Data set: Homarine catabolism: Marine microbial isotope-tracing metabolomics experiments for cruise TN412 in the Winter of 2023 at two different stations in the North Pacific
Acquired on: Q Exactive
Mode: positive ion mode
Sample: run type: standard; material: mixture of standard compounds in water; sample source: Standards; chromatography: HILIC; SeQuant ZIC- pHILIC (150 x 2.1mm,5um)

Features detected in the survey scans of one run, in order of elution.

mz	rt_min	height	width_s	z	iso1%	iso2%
138.066	9.76	1.8e5	6	-	-	-
204.123	9.76	1.7e5	4	-	-	-
179.005	9.76	1.6e5	7	-	-	-
128.082	9.76	1.5e5	6	-	-	-
89.072	9.76	1.5e5	4	-	-	-
157.097	9.76	1.5e5	16	-	-	-
100.051	9.76	1.5e5	7	-	-	-
165.114	9.76	1.4e5	5	-	-	-
100.040	9.76	1.4e5	4	-	-	-
108.056	9.76	1.3e5	3	-	-	-
166.098	9.76	1.3e5	5	-	-	-
176.093	9.76	1.1e5	11	-	-	-
87.056	9.76	1.1e5	4	-	-	-
188.093	9.76	9.2e4	6	-	-	-
96.056	9.76	6.0e4	7	-	-	-
222.098	9.76	5.5e4	6	-	-	-
198.089	9.76	4.9e4	11	-	-	-
72.045	9.76	4.0e4	15	-	-	-
94.546	9.78	1.0e5	9	-	-	-
117.068	9.78	5.4e4	5	-	-	-
182.024	9.78	3.3e4	10	-	-	-
95.050	9.80	1.2e5	7	-	-	-
123.955	9.80	3.5e4	19	-	-	-
269.035	9.81	7.1e4	88	-	-	-
94.547	9.81	6.4e4	7	-	-	-
103.051	9.81	3.3e4	9	-	-	-
91.051	9.81	3.2e4	12	-	-	-
101.026	9.83	6.4e4	6	-	-	-
120.066	9.83	3.1e4	32	-	-	-
85.085	9.86	1.0e5	6	-	-	-
172.097	9.86	3.3e4	16	-	-	-
113.060	9.86	3.1e4	9	-	-	-
83.018	9.86	3.0e4	12	-	-	-
178.109	9.87	3.1e4	4	-	-	-
141.077	9.87	3.1e4	4	-	-	-
141.005	9.89	3.7e4	24	-	-	-
135.102	9.89	3.0e4	11	-	-	-
315.158	9.91	4.5e4	15	-	-	-
103.055	9.91	3.5e4	9	-	-	-
261.055	9.91	3.4e4	11	-	-	-
119.049	9.92	3.5e5	11	1	12	-
95.050	9.92	2.7e5	10	-	-	-
121.065	9.92	6.4e4	13	-	-	-
109.102	9.92	4.2e4	16	-	-	-
77.039	9.92	4.2e4	10	-	-	-
189.800	9.92	3.6e4	7	-	-	-
327.130	9.92	3.6e4	10	-	-	-
304.114	9.92	3.3e4	5	-	-	-
184.029	9.92	3.0e4	6	-	-	-
147.044	9.94	3.1e5	11	1	11	-
143.118	9.94	1.8e5	10	-	-	-
252.119	9.94	1.6e5	11	-	-	-
432.062	9.94	6.4e4	9	-	-	-
377.239	9.94	5.2e4	6	-	-	-
368.098	9.94	4.1e4	23	-	-	-
101.985	9.94	4.0e4	13	-	-	-
152.047	9.94	3.9e4	29	-	-	-
354.099	9.94	3.8e4	15	-	-	-
234.185	9.94	3.4e4	10	-	-	-
219.048	9.94	3.3e4	35	-	-	-
188.450	9.94	3.3e4	10	-	-	-
94.546	9.95	7.8e4	12	-	-	-
244.043	9.95	4.3e4	12	-	-	-
82.066	9.95	4.1e4	25	-	-	-
190.121	9.97	2.2e5	11	-	-	-
286.104	9.97	1.5e5	10	-	-	-
137.079	9.97	1.1e5	11	-	-	-
250.051	9.97	7.7e4	11	-	-	-
245.077	9.97	6.2e4	11	-	-	-
147.113	9.97	6.0e4	10	-	-	-
112.076	9.97	5.7e4	13	-	-	-
247.177	9.97	5.6e4	10	-	-	-
400.212	9.97	4.6e4	7	-	-	-
439.104	9.97	4.4e4	8	-	-	-
344.095	9.97	3.7e4	6	-	-	-
106.066	9.97	3.6e4	15	-	-	-
226.022	9.97	3.6e4	15	-	-	-
314.002	9.97	3.3e4	16	-	-	-
343.061	9.97	3.1e4	9	-	-	-
292.014	9.98	9.6e4	79	-	-	-
285.070	9.98	6.1e4	14	-	-	-
265.177	9.98	5.0e4	27	-	-	-
251.085	9.98	4.5e4	7	-	-	-
167.047	9.98	4.2e4	41	-	-	-
198.008	9.98	3.9e4	21	-	-	-
84.064	9.98	3.8e4	11	-	-	-
111.805	9.98	3.4e4	26	-	-	-
60.045	10.00	1.0e5	10	-	-	-
112.051	10.00	4.8e4	7	-	-	-
226.180	10.00	3.5e4	7	-	-	-
314.998	10.00	3.4e4	14	-	-	-
83.038	10.00	3.1e4	25	-	-	-
198.185	10.01	4.5e4	31	-	-	-
77.039	10.01	4.1e4	12	-	-	-
140.082	10.03	3.4e5	4	-	-	-
137.082	10.03	3.1e5	4	-	-	-
101.071	10.03	3.0e5	4	-	-	-
122.072	10.03	2.8e5	4	-	-	-
97.077	10.03	2.7e5	4	-	-	-
123.067	10.03	2.1e5	4	-	-	-
136.087	10.03	2.1e5	5	-	-	-
126.066	10.03	2.0e5	5	-	-	-
204.124	10.03	1.6e5	5	-	-	-
102.067	10.03	1.6e5	7	-	-	-
114.067	10.03	1.5e5	7	-	-	-
179.005	10.03	1.4e5	6	-	-	-
165.114	10.03	1.2e5	7	-	-	-
138.066	10.03	1.1e5	4	-	-	-
108.056	10.03	1.1e5	6	-	-	-
167.093	10.03	1.1e5	5	-	-	-
156.077	10.03	1.1e5	6	-	-	-
209.102	10.03	9.3e4	3	-	-	-
208.108	10.03	7.9e4	20	-	-	-
192.087	10.03	7.7e4	9	-	-	-
233.115	10.03	7.0e4	3	-	-	-
173.082	10.03	6.7e4	7	-	-	-
87.092	10.03	4.6e4	12	-	-	-
187.144	10.03	3.7e4	17	-	-	-
278.124	10.03	3.0e4	8	-	-	-
295.114	10.04	3.9e4	10	-	-	-
145.086	10.06	1.4e5	17	-	-	-
101.060	10.06	6.1e4	12	-	-	-
174.077	10.06	4.8e4	8	-	-	-
223.987	10.08	4.7e4	20	-	-	-
392.288	10.08	3.5e4	19	-	-	-
113.110	10.09	1.3e5	20	-	-	-
212.938	10.09	3.5e4	8	-	-	-
226.053	10.09	3.4e4	12	-	-	-
219.990	10.09	3.0e4	9	-	-	-
117.055	10.11	4.8e4	14	-	-	-
353.936	10.11	4.6e4	24	-	-	-
199.169	10.12	4.0e4	29	-	-	-
256.166	10.12	3.7e4	33	-	-	-
112.051	10.12	3.2e4	9	-	-	-
166.071	10.14	3.1e4	7	-	-	-
198.997	10.15	5.4e4	9	-	-	-
97.089	10.15	3.8e4	25	-	-	-
159.016	10.15	3.7e4	12	-	-	-
101.985	10.15	3.0e4	12	-	-	-
184.030	10.17	6.1e4	11	-	-	-
185.077	10.17	3.6e4	38	-	-	-
141.007	10.18	9.8e4	9	-	-	-
143.004	10.18	4.3e4	10	-	-	-
153.139	10.18	3.8e4	10	-	-	-
99.056	10.22	3.3e5	6	-	-	-
218.139	10.22	1.6e5	13	-	-	-
72.045	10.22	6.3e4	7	-	-	-
125.082	10.23	2.5e5	6	-	-	-
111.056	10.23	2.1e5	6	-	-	-
227.018	10.23	5.6e4	7	-	-	-
160.097	10.25	3.4e5	6	-	-	-
125.071	10.25	3.4e5	5	-	-	-
117.066	10.25	3.2e5	6	-	-	-
149.082	10.25	3.1e5	5	-	-	-
136.062	10.25	2.7e5	6	-	-	-
138.066	10.25	2.6e5	4	-	-	-
204.123	10.25	2.5e5	6	-	-	-
139.050	10.25	2.4e5	6	-	-	-
84.045	10.25	2.2e5	6	-	-	-
100.040	10.25	2.1e5	5	-	-	-
108.056	10.25	2.1e5	4	-	-	-
157.097	10.25	1.9e5	6	-	-	-
89.072	10.25	1.8e5	4	-	-	-
252.109	10.25	1.6e5	7	-	-	-
129.066	10.25	1.6e5	5	-	-	-
121.032	10.25	1.6e5	5	-	-	-
234.135	10.25	1.2e5	6	-	-	-
233.114	10.25	1.1e5	7	-	-	-
236.114	10.25	8.6e4	6	-	-	-
217.107	10.25	8.4e4	28	-	-	-
88.051	10.25	7.0e4	5	-	-	-
195.123	10.25	6.6e4	5	-	-	-
103.051	10.25	6.5e4	7	-	-	-
62.982	10.25	5.6e4	8	-	-	-
141.114	10.25	5.3e4	9	-	-	-
198.124	10.25	5.2e4	9	-	-	-
142.002	10.25	4.6e4	16	-	-	-
226.108	10.25	4.2e4	9	-	-	-
279.159	10.25	4.1e4	38	-	-	-
165.051	10.25	4.1e4	12	-	-	-
223.097	10.26	5.1e4	11	-	-	-
94.546	10.28	1.0e5	44	-	-	-
115.123	10.28	4.3e4	57	-	-	-
114.956	10.28	4.0e4	24	-	-	-
160.023	10.28	3.9e4	30	-	-	-
113.109	10.29	1.1e5	16	-	-	-
220.133	10.29	6.3e4	28	-	-	-
90.526	10.29	5.4e4	4	-	-	-
333.082	10.29	5.0e4	51	-	-	-
137.984	10.29	4.0e4	7	-	-	-
144.982	10.31	2.4e5	581	-	-	-
83.038	10.31	3.9e4	16	-	-	-
67.055	10.32	6.8e4	24	-	-	-
154.948	10.32	4.3e4	19	-	-	-
238.988	10.34	7.4e4	16	-	-	-
263.234	10.34	6.7e4	14	-	-	-
251.985	10.34	6.5e4	42	-	-	-
239.985	10.34	6.4e4	28	-	-	-
190.957	10.34	5.2e4	19	-	-	-
179.997	10.34	5.0e4	16	-	-	-
